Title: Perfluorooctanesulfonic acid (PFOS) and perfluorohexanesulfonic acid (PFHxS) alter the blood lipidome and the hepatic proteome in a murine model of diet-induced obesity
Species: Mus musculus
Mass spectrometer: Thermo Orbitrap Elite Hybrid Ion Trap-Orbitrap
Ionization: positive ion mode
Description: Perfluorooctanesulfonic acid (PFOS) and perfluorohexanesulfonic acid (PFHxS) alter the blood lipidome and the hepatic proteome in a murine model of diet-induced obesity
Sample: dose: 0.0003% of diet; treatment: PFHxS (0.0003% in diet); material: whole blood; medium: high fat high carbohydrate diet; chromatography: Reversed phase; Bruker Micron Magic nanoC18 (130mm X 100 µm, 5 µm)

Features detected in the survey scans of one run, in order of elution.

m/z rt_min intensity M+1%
577.101 34.52 9.9e2 -
621.076 34.52 9.0e2 -
396.976 34.56 2.0e3 46
517.065 34.56 1.1e3 -
762.198 34.56 1.0e3 -
351.251 34.56 9.8e2 -
443.047 34.56 9.5e2 -
393.243 34.56 8.1e2 -
368.103 34.59 2.2e3 -
429.298 34.59 1.4e3 -
433.089 34.59 1.2e3 -
449.167 34.62 1.1e4 19
443.151 34.62 7.5e3 22
423.236 34.62 2.9e3 -
433.292 34.62 2.0e3 -
387.088 34.62 1.6e3 -
365.247 34.62 1.0e3 -
547.357 34.62 1.0e3 -
591.312 34.62 8.4e2 -
350.144 34.67 1.6e3 -
530.138 34.67 9.3e2 -
565.052 34.67 9.2e2 -
400.021 34.71 1.4e3 -
398.041 34.71 1.2e3 -
384.329 34.71 1.1e3 -
466.128 34.76 1.8e3 -
378.233 34.76 1.1e3 -
529.349 34.76 8.8e2 -
489.282 34.76 7.1e2 -
441.178 34.81 3.6e3 -
503.083 34.81 3.2e3 27
381.188 34.81 2.4e3 -
375.047 34.81 2.2e3 -
406.351 34.81 8.0e2 -
567.047 34.84 1.1e3 -
444.280 34.84 1.1e3 -
463.267 34.84 8.6e2 -
638.125 34.84 7.9e2 -
530.419 34.89 5.0e3 -
435.134 34.89 2.9e3 -
363.289 34.89 9.6e2 -
416.096 34.94 1.9e3 -
578.125 34.94 9.8e2 -
786.519 34.94 7.4e2 -
367.245 35.01 2.0e3 -
437.235 35.01 1.5e3 -
373.256 35.01 1.4e3 -
439.230 35.01 1.3e3 -
371.257 35.01 1.0e3 -
532.113 35.07 3.0e3 -
398.080 35.07 1.2e3 -
366.264 35.07 1.1e3 -
453.245 35.07 1.0e3 -
399.045 35.07 9.8e2 -
473.344 35.07 9.7e2 -
413.230 35.07 8.0e2 -
416.285 35.07 7.8e2 -
405.261 35.13 4.9e3 21
423.289 35.13 2.5e3 -
413.058 35.13 2.0e3 -
383.258 35.13 1.7e3 -
517.065 35.13 8.9e2 -
503.334 35.13 8.8e2 -
613.406 35.13 7.8e2 -
483.309 35.13 7.3e2 -
576.104 35.16 1.4e3 -
384.290 35.16 1.1e3 -
515.297 35.16 9.3e2 -
356.218 35.21 4.3e3 -
398.066 35.21 3.4e3 -
563.125 35.21 2.9e3 -
611.295 35.21 9.7e2 -
396.099 35.21 8.9e2 -
577.102 35.25 1.3e3 -
507.328 35.25 9.7e2 -
363.214 35.30 5.6e3 -
451.187 35.30 2.4e3 -
595.135 35.30 1.3e3 -
361.104 35.30 1.3e3 -
508.366 35.30 1.1e3 -
483.257 35.30 1.1e3 -
373.104 35.33 3.6e3 -
551.106 35.33 3.4e3 38
573.088 35.33 2.6e3 -
395.204 35.33 8.7e2 -
489.318 35.35 1.1e3 -
498.196 35.35 8.5e2 -
537.338 35.35 7.6e2 -
530.418 35.38 3.1e3 49
403.175 35.38 1.8e3 -
477.282 35.38 9.5e2 -
491.086 35.38 8.4e2 -
422.238 35.41 2.0e3 -
364.912 35.41 1.3e3 -
479.298 35.41 1.3e3 -
511.339 35.41 9.0e2 -
382.044 35.41 7.0e2 -
437.251 35.45 1.6e3 -
384.098 35.47 5.9e3 -
403.139 35.47 4.0e3 -
362.238 35.47 1.7e3 -
360.066 35.47 1.5e3 -
526.376 35.47 1.1e3 -
374.230 35.47 1.1e3 -
482.155 35.47 9.6e2 -
466.130 35.55 1.4e3 -
479.333 35.55 1.0e3 -
374.080 35.55 1.0e3 -
667.174 35.55 9.9e2 -
386.277 35.55 9.4e2 -
380.077 35.55 8.5e2 -
399.076 35.55 8.2e2 -
364.082 35.55 7.5e2 -
393.262 35.60 1.3e3 -
530.138 35.60 1.1e3 -
373.236 35.60 9.8e2 -
479.352 35.60 8.8e2 -
710.147 35.60 8.6e2 -
710.165 35.60 8.2e2 -
812.614 35.60 7.9e2 -
391.246 35.65 2.8e3 -
393.209 35.65 1.7e3 -
409.272 35.65 1.0e3 -
522.117 35.65 9.4e2 -
408.902 35.65 8.2e2 -
653.122 35.65 7.1e2 -
361.234 35.67 9.0e3 -
532.113 35.67 3.1e3 -
631.190 35.67 1.6e3 -
437.303 35.72 1.0e3 -
783.165 35.72 9.3e2 -
429.217 35.79 3.8e3 -
458.099 35.79 1.3e3 -
403.018 35.79 1.2e3 -
425.233 35.79 9.1e2 -
547.093 35.79 9.1e2 -
647.358 35.86 1.9e3 -
603.333 35.86 1.6e3 -
577.131 35.86 1.0e3 -
691.384 35.89 2.2e3 -
735.410 35.89 1.4e3 -
653.332 35.89 1.2e3 -
368.295 35.89 1.0e3 -
609.307 35.89 9.6e2 -
697.359 35.89 8.8e2 -
467.120 35.89 7.1e2 -
779.437 35.92 9.2e2 -
376.755 35.94 1.3e3 -
375.812 35.94 8.8e2 -
375.844 35.94 8.2e2 -
414.215 35.98 1.2e4 16
358.248 35.98 7.0e3 20
751.509 35.98 6.0e3 55
421.317 35.98 3.0e3 -
414.206 35.98 1.8e3 -
382.208 35.98 1.7e3 -
383.216 35.98 1.1e3 -
375.826 35.98 8.7e2 -
768.535 36.01 7.4e3 43
376.548 36.01 1.7e3 -
376.692 36.01 1.3e3 -
419.241 36.10 8.1e3 -
350.987 36.10 7.2e3 -
383.080 36.10 6.8e3 -
464.208 36.10 1.4e3 -
439.267 36.10 1.1e3 -
501.318 36.10 1.0e3 -
352.985 36.14 1.7e3 -
397.096 36.14 9.1e2 -
358.281 36.14 8.2e2 -
459.079 36.18 1.4e3 -
431.240 36.18 8.9e2 -
616.174 36.20 3.7e3 51
478.329 36.20 3.4e3 -
360.261 36.20 1.8e3 -
363.289 36.20 1.1e3 -
399.326 36.20 9.4e2 -
399.021 36.23 6.1e3 -
423.236 36.23 1.4e3 -
398.080 36.23 1.1e3 -
416.285 36.23 1.1e3 -
383.204 36.23 1.1e3 -
377.194 36.23 1.0e3 -
469.292 36.26 1.2e3 -
690.468 36.26 8.9e2 -
363.022 36.33 8.3e2 -
381.101 36.39 1.4e4 15
423.142 36.39 1.3e4 -
393.298 36.39 1.3e4 22
702.211 36.39 1.2e4 58
545.078 36.39 1.1e4 36
387.251 36.39 1.1e4 -
765.154 36.39 1.1e4 -
850.248 36.39 9.9e3 74
360.323 36.39 9.3e3 25
363.214 36.39 9.3e3 -
815.211 36.39 8.2e3 65
636.127 36.39 8.1e3 47
496.200 36.39 8.0e3 28
471.308 36.39 7.3e3 -
